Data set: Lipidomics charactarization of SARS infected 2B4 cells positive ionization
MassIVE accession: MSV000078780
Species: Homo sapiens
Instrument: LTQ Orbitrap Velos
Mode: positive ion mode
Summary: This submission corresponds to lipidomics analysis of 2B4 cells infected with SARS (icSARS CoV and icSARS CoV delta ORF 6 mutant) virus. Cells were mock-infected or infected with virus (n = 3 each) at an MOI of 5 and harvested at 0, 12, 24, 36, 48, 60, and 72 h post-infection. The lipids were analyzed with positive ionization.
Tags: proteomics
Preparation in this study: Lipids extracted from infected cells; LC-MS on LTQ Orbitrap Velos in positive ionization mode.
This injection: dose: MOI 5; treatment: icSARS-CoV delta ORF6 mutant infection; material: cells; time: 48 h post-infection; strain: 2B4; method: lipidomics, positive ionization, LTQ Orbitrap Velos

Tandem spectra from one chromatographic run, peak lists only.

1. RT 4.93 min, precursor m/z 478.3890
TOP (> 60 %) at m/z 460.2011; 461.2267.
MID (5–25 %) at m/z 370.0685; 415.2192; 434.2067; 443.1725; 447.5243; 448.2733; 464.4914; 465.2470; 466.5723; 469.4999; 470.3075; 472.3418.
LOW (≤ 5 %) at m/z 371.2835; 435.4635; 462.2922; 472.9734.

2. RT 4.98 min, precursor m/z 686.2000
TOP (> 60 %) at m/z 431.0614.
HIGH (25–60 %) at m/z 429.0931; 430.0589.
MID (5–25 %) at m/z 341.0534; 342.0126; 343.0642; 355.0497; 356.1116; 357.0550; 668.4241; 669.3033; 674.4774.
LOW (≤ 5 %) at m/z 221.0687; 483.1217; 505.2766; 642.4338; 653.1224; 659.6652.

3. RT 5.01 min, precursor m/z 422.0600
TOP (> 60 %) at m/z 404.0349.
MID (5–25 %) at m/z 386.0108; 405.0297; 413.1487; 413.8907.
LOW (≤ 5 %) at m/z 360.3554; 380.9196; 391.8398; 403.1991; 405.7946.

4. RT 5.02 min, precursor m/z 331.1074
TOP (> 60 %) at m/z 108.0444.
HIGH (25–60 %) at m/z 331.1058.
MID (5–25 %) at m/z 98.9842; 151.0724; 238.0497.
LOW (≤ 5 %) at m/z 163.0727; 174.9922; 176.9889; 241.8125; 249.1459; 295.9927; 313.0208.

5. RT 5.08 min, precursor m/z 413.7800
TOP (> 60 %) at m/z 372.7945; 395.1902; 397.1903.
HIGH (25–60 %) at m/z 396.2606.
MID (5–25 %) at m/z 144.9861; 147.0121; 269.1732; 273.1729; 297.2487; 299.0938; 300.0088; 309.1624; 352.3095; 353.2412; 354.7041; 369.2050; 390.6543; 405.3768.

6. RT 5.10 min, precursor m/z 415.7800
TOP (> 60 %) at m/z 399.2208.
HIGH (25–60 %) at m/z 397.2465; 398.2327; 406.8488.
MID (5–25 %) at m/z 133.0270; 177.0824; 221.1190; 265.2128; 280.0497; 283.3081; 297.2236; 327.1969; 355.1458; 374.0053; 374.8745; 407.8426.
LOW (≤ 5 %) at m/z 146.9699; 392.8145.

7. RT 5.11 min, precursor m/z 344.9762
TOP (> 60 %) at m/z 221.8623; 327.0739.
HIGH (25–60 %) at m/z 223.8602; 229.9234; 268.9784; 269.9783; 275.1198; 280.8117.
MID (5–25 %) at m/z 121.9660; 144.9823; 146.9801; 203.8515; 285.0069; 286.0098; 299.0658; 309.0625; 326.0727; 344.9752.

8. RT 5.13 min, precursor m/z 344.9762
TOP (> 60 %) at m/z 327.0970.
HIGH (25–60 %) at m/z 328.1523.
MID (5–25 %) at m/z 251.1187; 326.1452; 329.0714.
LOW (≤ 5 %) at m/z 116.0881; 239.1931; 275.0757; 283.2960; 299.1548; 303.0733; 303.9490.

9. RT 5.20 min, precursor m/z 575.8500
TOP (> 60 %) at m/z 558.7376.
HIGH (25–60 %) at m/z 534.9234.
MID (5–25 %) at m/z 158.8596; 461.8979; 481.9416; 540.0715; 552.7491; 557.4546; 559.4666; 566.7177; 567.4149.
LOW (≤ 5 %) at m/z 520.1027; 531.1414; 545.2950; 554.3184; 566.0703.

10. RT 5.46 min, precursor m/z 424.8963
TOP (> 60 %) at m/z 158.8901.
MID (5–25 %) at m/z 310.9995; 330.8795; 383.9366; 406.0866; 407.0946; 408.0634.
LOW (≤ 5 %) at m/z 381.0614; 388.0169; 388.9825; 415.8774.

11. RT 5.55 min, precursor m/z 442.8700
TOP (> 60 %) at m/z 158.8835; 401.8109.
HIGH (25–60 %) at m/z 425.1891.
MID (5–25 %) at m/z 329.0432; 400.8056; 407.1923; 419.7717; 424.1627; 433.9502.
LOW (≤ 5 %) at m/z 221.0473; 309.1641; 328.1162; 347.9896; 348.9126; 383.0906; 413.2638; 426.4349; 434.7346.

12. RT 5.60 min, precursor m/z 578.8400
TOP (> 60 %) at m/z 158.8945; 561.2527.
HIGH (25–60 %) at m/z 465.1172; 560.4313; 569.8972.
MID (5–25 %) at m/z 442.9598; 444.9200; 517.2102; 518.4482; 534.3901; 537.8625; 548.0884; 549.3164; 562.0692; 562.9945; 566.5873; 572.2618.
LOW (≤ 5 %) at m/z 543.3696.

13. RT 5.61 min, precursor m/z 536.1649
TOP (> 60 %) at m/z 281.0508; 299.0613.
HIGH (25–60 %) at m/z 149.0447; 324.8868; 395.8573; 415.0358.
MID (5–25 %) at m/z 114.9625; 167.0553; 221.0842; 223.0632; 226.9597; 341.0177; 344.9761; 359.0282; 376.8864; 413.8691; 418.8735; 489.8441.

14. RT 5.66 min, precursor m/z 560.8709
TOP (> 60 %) at m/z 158.9052; 543.1846.
MID (5–25 %) at m/z 424.9499; 447.0721; 466.8501; 489.0981; 500.5563; 501.6796; 519.9356; 525.3213; 526.3770; 531.6193; 542.1744; 544.0181; 551.6808; 552.7065.
LOW (≤ 5 %) at m/z 530.3868; 537.9468.

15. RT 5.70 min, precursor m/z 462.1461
TOP (> 60 %) at m/z 402.9628; 444.0259.
HIGH (25–60 %) at m/z 119.0854; 291.9387; 362.9079; 386.8774; 404.9436.
MID (5–25 %) at m/z 120.0891; 133.0637; 205.9567; 249.9635; 268.9244; 292.8937; 309.9479; 380.9203; 385.9237; 420.9712; 427.0013.

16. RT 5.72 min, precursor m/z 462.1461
TOP (> 60 %) at m/z 445.0643.
HIGH (25–60 %) at m/z 443.9762.
MID (5–25 %) at m/z 347.9677; 367.9072; 420.8022; 427.1618.
LOW (≤ 5 %) at m/z 119.0763; 385.9293; 404.0691; 418.2058; 426.2534; 428.9771; 432.3779; 452.7276; 457.3249.

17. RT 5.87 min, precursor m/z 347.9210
TOP (> 60 %) at m/z 108.0443; 312.0190; 330.0280.
HIGH (25–60 %) at m/z 270.9573; 294.9947; 301.2139.
MID (5–25 %) at m/z 109.0479; 139.0722; 151.0723; 173.9722; 188.7802; 229.1439; 248.8685; 302.2193; 310.3510; 312.3282; 330.3004; 342.8554.

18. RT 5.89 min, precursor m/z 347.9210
TOP (> 60 %) at m/z 330.0532.
MID (5–25 %) at m/z 233.9737; 277.1172; 288.0426; 306.8787; 311.6726; 312.3748; 324.9271; 329.3458; 331.1049; 338.7365; 339.6584.
LOW (≤ 5 %) at m/z 221.2363; 254.0008; 295.7764; 301.2730; 302.2408; 319.1962.

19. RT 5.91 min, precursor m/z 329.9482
TOP (> 60 %) at m/z 96.9952; 312.0193.
HIGH (25–60 %) at m/z 97.1011; 98.9840; 118.9716; 149.0626; 163.0715; 218.8630; 256.0955; 269.9753; 270.9750; 294.9921; 311.0391; 311.9436; 312.3259; 312.8511.
MID (5–25 %) at m/z 255.1334; 311.2401.

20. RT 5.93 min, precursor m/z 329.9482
TOP (> 60 %) at m/z 312.0691.
HIGH (25–60 %) at m/z 288.9024; 311.2876; 312.9065.
MID (5–25 %) at m/z 215.2496; 215.8967; 225.1064; 226.1738; 253.9475; 292.8828; 306.9051; 320.8312.
LOW (≤ 5 %) at m/z 163.0926; 253.0281; 270.2274; 288.2663; 299.2447; 300.9697.

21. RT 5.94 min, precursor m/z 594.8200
TOP (> 60 %) at m/z 174.9378.
HIGH (25–60 %) at m/z 108.0443; 158.9641; 502.1021.
MID (5–25 %) at m/z 91.1023; 146.9736; 154.1633; 322.8246; 329.1313; 457.8603.

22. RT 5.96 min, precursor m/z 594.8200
TOP (> 60 %) at m/z 553.8625.
HIGH (25–60 %) at m/z 571.9000; 577.2759; 577.8960.
MID (5–25 %) at m/z 174.9416; 458.8188; 480.7220; 501.1102; 502.2139; 559.3753; 565.3774; 576.3364.
LOW (≤ 5 %) at m/z 309.1101; 463.1936; 477.4976; 541.4107; 551.3260; 574.0192.

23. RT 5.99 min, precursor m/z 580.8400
TOP (> 60 %) at m/z 158.9680; 563.1857.
HIGH (25–60 %) at m/z 466.9198; 521.2190; 539.9053; 562.3461; 564.1871.
MID (5–25 %) at m/z 445.0053; 445.9939; 486.8379; 495.0474; 504.3720; 537.3289; 551.3876; 558.0460; 566.0729; 571.9556; 575.6339.

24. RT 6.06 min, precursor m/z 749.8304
TOP (> 60 %) at m/z 708.8761; 731.9376; 732.7872.
MID (5–25 %) at m/z 415.2733; 466.0673; 578.6111; 613.9116; 636.0851; 662.4769; 671.8318; 693.1973; 705.1934; 709.7622; 714.1919; 719.6482; 726.9304; 730.1344; 734.3405.

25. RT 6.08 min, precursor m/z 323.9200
TOP (> 60 %) at m/z 253.1769.
MID (5–25 %) at m/z 151.0725; 165.0882; 220.1193; 221.1508; 235.1663; 254.1803.
LOW (≤ 5 %) at m/z 183.0991; 241.8109; 253.1378; 266.1594; 277.1768; 278.1608.

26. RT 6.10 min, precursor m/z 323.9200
TOP (> 60 %) at m/z 253.1374.
MID (5–25 %) at m/z 235.2542; 254.2058; 279.2114; 282.9534; 305.1883; 306.1899; 307.1591.
LOW (≤ 5 %) at m/z 221.1606; 231.1065; 239.1729; 265.2762; 277.3075; 288.1629; 289.1112; 296.2241; 297.9769; 315.0739.

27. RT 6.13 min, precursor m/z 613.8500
TOP (> 60 %) at m/z 572.8182.
MID (5–25 %) at m/z 356.1133; 357.0567; 358.0677; 590.7832; 596.1171; 596.9203.
LOW (≤ 5 %) at m/z 355.1467; 359.0991; 500.1837; 595.3151.

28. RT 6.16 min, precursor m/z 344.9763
TOP (> 60 %) at m/z 327.1449.
HIGH (25–60 %) at m/z 326.3207.
MID (5–25 %) at m/z 285.0075; 309.1736; 328.1651; 328.9862; 339.3209.
LOW (≤ 5 %) at m/z 231.0530; 241.2776; 250.9977; 255.2440; 283.1637; 299.2004; 303.1367; 313.1775; 315.1306; 317.2026; 336.2893.

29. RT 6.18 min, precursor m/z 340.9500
TOP (> 60 %) at m/z 323.1881; 324.0415.
HIGH (25–60 %) at m/z 271.1407.
MID (5–25 %) at m/z 195.0301; 221.2162; 246.7995; 270.1910; 276.9136; 279.1273; 281.1642; 285.0768; 294.2002; 295.1773; 309.2299; 322.1846; 325.0126; 325.9654; 332.2660.

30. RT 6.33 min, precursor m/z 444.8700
TOP (> 60 %) at m/z 429.0833.
MID (5–25 %) at m/z 158.9001; 340.9872; 403.8270; 426.2090; 427.1880; 428.3804.
LOW (≤ 5 %) at m/z 219.0733; 311.2664; 421.8524; 435.9170; 436.7470.

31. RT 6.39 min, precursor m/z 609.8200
TOP (> 60 %) at m/z 355.0694.
HIGH (25–60 %) at m/z 221.0841; 285.0093.
MID (5–25 %) at m/z 149.0446; 239.0945; 281.0511; 299.0614; 344.9766; 400.9830; 415.0363; 418.9943; 469.0297.
LOW (≤ 5 %) at m/z 91.0574; 158.9634; 167.0550; 225.0424; 268.9787; 379.0984.

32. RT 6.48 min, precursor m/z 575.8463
TOP (> 60 %) at m/z 158.9059; 558.2043; 558.8838.
HIGH (25–60 %) at m/z 557.2642.
MID (5–25 %) at m/z 462.1033; 481.8893; 503.1109; 532.2805; 534.8796; 540.1216; 541.3607; 545.3623; 546.3156; 548.4918; 559.5379; 564.5531; 566.6180; 567.3113.

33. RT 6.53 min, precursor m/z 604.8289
TOP (> 60 %) at m/z 587.7314.
MID (5–25 %) at m/z 491.1438; 586.2587.
LOW (≤ 5 %) at m/z 468.7348; 490.4230; 560.2678; 561.1882; 569.2212; 574.3842; 575.2569; 588.8891; 596.0164.

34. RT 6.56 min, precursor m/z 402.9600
TOP (> 60 %) at m/z 283.2629; 402.9580.
MID (5–25 %) at m/z 284.2666; 344.9758; 345.9760; 386.9318.
LOW (≤ 5 %) at m/z 195.0808; 384.0597; 385.0614.

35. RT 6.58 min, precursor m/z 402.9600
TOP (> 60 %) at m/z 283.2171.
HIGH (25–60 %) at m/z 385.1668.
MID (5–25 %) at m/z 284.2246; 367.2742; 384.1677; 386.0721; 387.9220.
LOW (≤ 5 %) at m/z 308.9550; 325.0667; 357.0586; 359.1197; 361.0646; 361.9923; 366.3316; 371.1442; 386.9352; 394.0467; 398.1567.

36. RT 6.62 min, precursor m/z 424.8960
TOP (> 60 %) at m/z 158.9062.
HIGH (25–60 %) at m/z 406.1515; 407.1451.
MID (5–25 %) at m/z 330.8527; 389.0976; 408.0788.
LOW (≤ 5 %) at m/z 219.2160; 269.2320; 310.1865; 311.0280; 350.1091; 365.1570; 383.9166; 388.0043; 395.2800; 396.9673; 415.4071; 416.1848.

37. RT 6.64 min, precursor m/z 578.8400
TOP (> 60 %) at m/z 158.8763; 561.2618.
HIGH (25–60 %) at m/z 560.4080; 561.9598; 570.0087.
MID (5–25 %) at m/z 281.2814; 312.2981; 442.8622; 465.1343; 505.2443; 524.9290; 535.1160; 543.3819; 547.9174; 549.3496; 558.6671; 563.1443; 565.7509.

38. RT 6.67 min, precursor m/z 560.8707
TOP (> 60 %) at m/z 158.8929.
HIGH (25–60 %) at m/z 542.4163; 543.2053.
MID (5–25 %) at m/z 424.8870; 447.0660; 448.8945; 466.9543; 489.0594; 501.3154; 517.1497; 524.5446; 525.3731; 531.3459; 544.2316; 551.7285; 552.4135; 553.0725.
LOW (≤ 5 %) at m/z 549.4967.

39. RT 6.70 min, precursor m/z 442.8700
TOP (> 60 %) at m/z 158.9431.
HIGH (25–60 %) at m/z 401.8766; 413.2347; 425.2159.
MID (5–25 %) at m/z 383.2344; 401.2344; 407.3297; 419.8615; 424.2459; 426.1407; 433.9228.
LOW (≤ 5 %) at m/z 119.1248; 133.0766; 279.0921; 309.2560; 325.3697; 328.9958; 398.3285.

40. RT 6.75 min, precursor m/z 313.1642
TOP (> 60 %) at m/z 195.0884.
HIGH (25–60 %) at m/z 295.0686.
MID (5–25 %) at m/z 205.1022; 239.1351; 255.0986; 267.0876; 271.1487.
LOW (≤ 5 %) at m/z 225.2204; 237.0539; 253.1966; 257.2044; 269.1176; 281.2344; 285.1999; 296.1482.

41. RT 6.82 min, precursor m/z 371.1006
TOP (> 60 %) at m/z 355.0435.
MID (5–25 %) at m/z 259.1109; 353.1826.
LOW (≤ 5 %) at m/z 128.9979; 147.0512; 241.0920; 256.0927; 268.2935; 300.1464; 301.0633; 354.4163; 362.3803.

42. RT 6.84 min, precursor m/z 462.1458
TOP (> 60 %) at m/z 445.0803.
HIGH (25–60 %) at m/z 427.2133; 444.0856.
MID (5–25 %) at m/z 421.0036; 432.2001; 439.0817; 453.4483.
LOW (≤ 5 %) at m/z 299.1299; 348.0569; 363.1268; 367.9211; 402.1320; 403.0767; 414.2828; 417.9763; 426.4088; 433.2560; 447.1024.

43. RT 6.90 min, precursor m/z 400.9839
TOP (> 60 %) at m/z 311.2757; 383.2084.
HIGH (25–60 %) at m/z 283.2242; 312.2887; 371.1978; 382.3388; 384.1212; 385.9083.
MID (5–25 %) at m/z 284.2999; 287.1559; 300.1495; 301.1144; 327.1886; 341.1342; 355.2704; 356.9756; 360.0050; 365.3062.

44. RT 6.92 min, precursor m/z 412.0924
TOP (> 60 %) at m/z 395.1054.
HIGH (25–60 %) at m/z 323.2291; 394.1893.
MID (5–25 %) at m/z 298.1925; 311.2375; 330.0974; 337.2684; 366.2680; 368.4207; 370.2559; 371.0647; 376.2162; 377.2209; 382.6736; 384.1846; 393.3035; 402.8592; 403.7223.

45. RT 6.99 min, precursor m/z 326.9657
TOP (> 60 %) at m/z 250.9836; 309.1321.
HIGH (25–60 %) at m/z 256.1282.
MID (5–25 %) at m/z 133.1356; 174.9768; 211.1069; 212.0992; 255.2240; 257.1003; 267.2962; 271.0834; 280.2357; 281.1583; 283.1649; 291.1560; 297.1725; 308.1398; 310.2154.

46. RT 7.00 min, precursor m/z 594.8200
TOP (> 60 %) at m/z 108.0444.
HIGH (25–60 %) at m/z 121.0271; 158.9637; 174.9368; 213.0546; 502.1016.
MID (5–25 %) at m/z 93.1180; 95.8889; 107.8681; 192.2219; 217.1161; 259.2016; 266.0732; 313.9506; 484.3187; 577.1472.

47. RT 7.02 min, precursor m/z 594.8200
TOP (> 60 %) at m/z 577.3275.
HIGH (25–60 %) at m/z 576.4324; 578.2050.
MID (5–25 %) at m/z 459.0667; 480.5579; 481.1858; 502.1017; 505.2665; 535.2966; 540.9332; 554.0694; 559.4693; 565.2714; 566.2374; 571.4362; 586.1785.
LOW (≤ 5 %) at m/z 551.3044; 560.4313.

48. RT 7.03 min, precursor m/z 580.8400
TOP (> 60 %) at m/z 158.9637.
LOW (≤ 5 %) at m/z 197.0601; 267.2685.

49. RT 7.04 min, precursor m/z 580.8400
TOP (> 60 %) at m/z 562.3709; 563.2103.
HIGH (25–60 %) at m/z 158.9463; 467.0596; 564.2076.
MID (5–25 %) at m/z 265.2798; 267.2960; 283.2001; 298.3638; 314.3707; 445.0909; 521.3359; 525.3094; 531.1985; 539.8885; 551.2448; 553.0555; 572.1445.

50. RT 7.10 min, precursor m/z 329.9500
TOP (> 60 %) at m/z 311.2113; 312.1618.
HIGH (25–60 %) at m/z 288.9132; 313.0469.
MID (5–25 %) at m/z 229.1541; 254.0762; 283.2266; 294.2191; 295.2239; 321.2901.
LOW (≤ 5 %) at m/z 253.0403; 268.3325; 269.1787; 270.1107; 286.1632; 293.2322; 301.1979; 313.7355.

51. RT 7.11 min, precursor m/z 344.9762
TOP (> 60 %) at m/z 326.0719; 327.0729.
MID (5–25 %) at m/z 99.0441; 255.2314; 268.9778; 269.9778; 283.2640; 283.2816; 285.0096; 286.0117; 308.0631; 309.0632; 313.2205; 327.1584; 344.9729.
LOW (≤ 5 %) at m/z 109.1008; 155.1067; 315.0044.

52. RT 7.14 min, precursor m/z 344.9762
TOP (> 60 %) at m/z 327.1064.
HIGH (25–60 %) at m/z 326.0887.
MID (5–25 %) at m/z 328.1385; 328.9373.
LOW (≤ 5 %) at m/z 241.2429; 255.2299; 283.2441; 285.1575; 299.1800; 303.1997; 309.1689; 313.1918; 315.0401.

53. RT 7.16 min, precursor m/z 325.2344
TOP (> 60 %) at m/z 255.1108.
HIGH (25–60 %) at m/z 211.0811.
MID (5–25 %) at m/z 165.0279; 209.0712; 279.1420; 307.1314.
LOW (≤ 5 %) at m/z 233.1176; 290.1763; 308.1488.

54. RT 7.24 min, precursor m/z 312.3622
TOP (> 60 %) at m/z 294.1307.
HIGH (25–60 %) at m/z 295.1192.
MID (5–25 %) at m/z 241.1450; 242.1470; 252.0847; 266.1840; 267.2036; 269.1926; 270.1693; 277.1425; 312.3591.
LOW (≤ 5 %) at m/z 223.1218; 232.1404; 238.2856; 268.1602; 271.0640; 281.2349; 284.3219.

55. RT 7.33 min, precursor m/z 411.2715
TOP (> 60 %) at m/z 393.2094.
HIGH (25–60 %) at m/z 365.2010; 394.2506.
MID (5–25 %) at m/z 261.1660; 265.0746; 297.0046; 339.1064; 350.3752; 351.2111; 367.2165; 369.1203; 375.2336; 381.2333; 383.0766; 402.0921; 402.7187.
LOW (≤ 5 %) at m/z 355.2404; 370.0045.

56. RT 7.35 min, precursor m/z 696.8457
TOP (> 60 %) at m/z 560.8614.
HIGH (25–60 %) at m/z 679.2238.
MID (5–25 %) at m/z 311.3883; 457.8579; 561.5641; 582.9337; 680.1398.
LOW (≤ 5 %) at m/z 548.3724; 641.4164; 652.4651; 660.5160; 661.5049; 667.6006.

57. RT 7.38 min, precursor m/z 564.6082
TOP (> 60 %) at m/z 564.6151.
MID (5–25 %) at m/z 267.3015; 298.3210; 546.3246; 547.3091.
LOW (≤ 5 %) at m/z 450.7737; 455.3775; 492.3022; 501.3181; 519.4875; 520.3752; 521.3624; 529.2941; 534.4595; 536.3120; 548.2119; 555.3492; 556.0901.

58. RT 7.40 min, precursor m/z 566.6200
TOP (> 60 %) at m/z 430.8892.
HIGH (25–60 %) at m/z 548.3085; 549.2974.
MID (5–25 %) at m/z 298.3231; 425.0767; 452.3040; 453.2466; 522.4182; 531.3428; 536.3398; 543.6740; 550.2767; 557.9952.
LOW (≤ 5 %) at m/z 430.0989; 433.0642; 487.3337; 507.1977.

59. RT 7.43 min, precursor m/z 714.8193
TOP (> 60 %) at m/z 578.8395.
HIGH (25–60 %) at m/z 697.3585.
MID (5–25 %) at m/z 600.9551; 679.3021; 696.3893.
LOW (≤ 5 %) at m/z 409.1127; 411.7087; 415.1095; 446.3348; 497.4258; 579.8235; 651.4551; 670.4314; 671.2750; 678.3797; 685.2581; 698.3395; 703.6085.

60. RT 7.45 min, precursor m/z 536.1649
TOP (> 60 %) at m/z 281.0510; 299.0615.
HIGH (25–60 %) at m/z 149.0448; 344.9762; 415.0361.
MID (5–25 %) at m/z 167.0553; 221.0844; 223.0635; 239.0948; 341.0175; 359.0287; 520.9177.
LOW (≤ 5 %) at m/z 225.0429; 239.2369; 267.2684; 326.9659; 395.8572; 460.9500.

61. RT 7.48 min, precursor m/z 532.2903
TOP (> 60 %) at m/z 411.0607; 505.1140.
HIGH (25–60 %) at m/z 133.0653; 133.0856; 233.1496; 391.8628; 412.0377; 412.2125; 414.8762; 472.2343; 488.0870; 504.1313; 532.2894.
MID (5–25 %) at m/z 141.1311; 198.8698; 301.9110; 449.4297; 495.2133.

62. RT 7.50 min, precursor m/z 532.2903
TOP (> 60 %) at m/z 514.3850; 515.1849.
HIGH (25–60 %) at m/z 490.9350; 491.8561; 497.2446; 501.2693; 502.2407; 504.1771; 513.7039; 515.9764; 523.0804.
MID (5–25 %) at m/z 418.2301; 458.8963; 472.1732; 479.0133; 508.9104; 509.9193; 523.7906.

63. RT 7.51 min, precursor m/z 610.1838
TOP (> 60 %) at m/z 285.0091; 355.0695.
HIGH (25–60 %) at m/z 149.0446; 221.0840; 281.0506; 283.2628; 299.0612.
MID (5–25 %) at m/z 91.0574; 167.0556; 225.0430; 239.0946; 268.9778; 344.9761; 400.9840; 418.9942.
LOW (≤ 5 %) at m/z 267.0021; 311.2931; 415.0394.

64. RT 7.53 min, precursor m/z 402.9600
TOP (> 60 %) at m/z 283.2630; 402.9572.
MID (5–25 %) at m/z 284.2661; 344.9760; 345.9758; 384.0593; 386.9299.
LOW (≤ 5 %) at m/z 326.9628; 385.0587.

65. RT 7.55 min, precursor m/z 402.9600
TOP (> 60 %) at m/z 283.2379.
HIGH (25–60 %) at m/z 385.1733.
MID (5–25 %) at m/z 284.2157; 309.0917; 367.3423; 384.2233; 386.2164; 387.9203.
LOW (≤ 5 %) at m/z 267.1984; 289.0754; 347.2185; 357.1814; 359.1620; 371.1641; 372.2744; 373.2160; 375.2520; 386.9877.

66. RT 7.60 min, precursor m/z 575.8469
TOP (> 60 %) at m/z 558.2572.
HIGH (25–60 %) at m/z 158.9042; 541.2629; 557.3035; 559.2422; 566.8095.
MID (5–25 %) at m/z 462.1142; 516.2163; 529.2596; 531.1071; 532.2322; 534.6617; 540.2968; 544.4229; 545.4222; 546.3716; 552.9562; 567.4266.

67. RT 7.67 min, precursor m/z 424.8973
TOP (> 60 %) at m/z 158.9285; 407.1610.
HIGH (25–60 %) at m/z 406.2135; 408.1750.
MID (5–25 %) at m/z 269.0962; 311.0378; 330.8859; 365.1672; 368.1633; 379.1765; 389.2241; 395.2619; 397.1195; 415.3865; 416.2690.
LOW (≤ 5 %) at m/z 257.1126; 308.9249; 383.9394.

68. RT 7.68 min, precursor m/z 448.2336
TOP (> 60 %) at m/z 120.0474.
HIGH (25–60 %) at m/z 164.9203; 233.1507.
MID (5–25 %) at m/z 119.0857; 120.0886; 133.0647; 149.0224; 151.0741; 158.9642; 163.0724; 218.8601; 406.9427; 426.4620; 430.3520.
LOW (≤ 5 %) at m/z 96.9457; 135.0804; 139.0732; 411.8543.

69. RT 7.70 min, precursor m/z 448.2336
TOP (> 60 %) at m/z 430.2663; 431.1831.
HIGH (25–60 %) at m/z 400.1390; 432.0697.
MID (5–25 %) at m/z 119.9766; 174.9453; 313.1869; 402.2515; 413.1755; 438.8337; 440.0191.
LOW (≤ 5 %) at m/z 119.1339; 176.9017; 290.1527; 314.1614; 384.8119; 388.1775; 395.3151.

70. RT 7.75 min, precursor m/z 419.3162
TOP (> 60 %) at m/z 401.1766; 402.0900.
HIGH (25–60 %) at m/z 275.1285.
MID (5–25 %) at m/z 127.0585; 148.9715; 285.1213; 293.2080; 303.0750; 305.0392; 324.7848; 359.1898; 363.2057; 373.2285; 375.2367; 383.1643; 389.2817; 402.9853; 410.1199.

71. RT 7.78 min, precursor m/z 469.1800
TOP (> 60 %) at m/z 451.1598.
HIGH (25–60 %) at m/z 355.0230; 452.2147.
MID (5–25 %) at m/z 260.1798; 332.9666; 335.0236; 337.1635; 369.2444; 380.4146; 409.2061; 423.2649; 433.2682; 434.1179; 439.1864; 460.1528; 460.7780.
LOW (≤ 5 %) at m/z 210.1877; 298.2171.

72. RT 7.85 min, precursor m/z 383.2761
TOP (> 60 %) at m/z 269.1412.
HIGH (25–60 %) at m/z 165.0365; 313.1344.
MID (5–25 %) at m/z 209.0292; 247.1263; 337.1961; 365.1909.
LOW (≤ 5 %) at m/z 291.1470.

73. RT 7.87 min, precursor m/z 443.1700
TOP (> 60 %) at m/z 119.0243; 158.8920; 425.1866.
HIGH (25–60 %) at m/z 413.2167.
MID (5–25 %) at m/z 133.0694; 279.0907; 293.0924; 297.1387; 309.0602; 383.1693; 401.7344; 424.3709; 426.2256.
LOW (≤ 5 %) at m/z 291.0856; 397.2557; 407.2183; 433.4669; 434.5140.

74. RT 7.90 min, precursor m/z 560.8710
TOP (> 60 %) at m/z 543.3171.
HIGH (25–60 %) at m/z 158.8922; 542.3671; 551.9711.
MID (5–25 %) at m/z 363.2469; 411.2166; 412.2257; 424.9575; 447.0885; 467.1411; 515.3353; 516.2833; 522.6655; 525.3708; 530.3322; 531.4404; 544.3182; 549.5528.
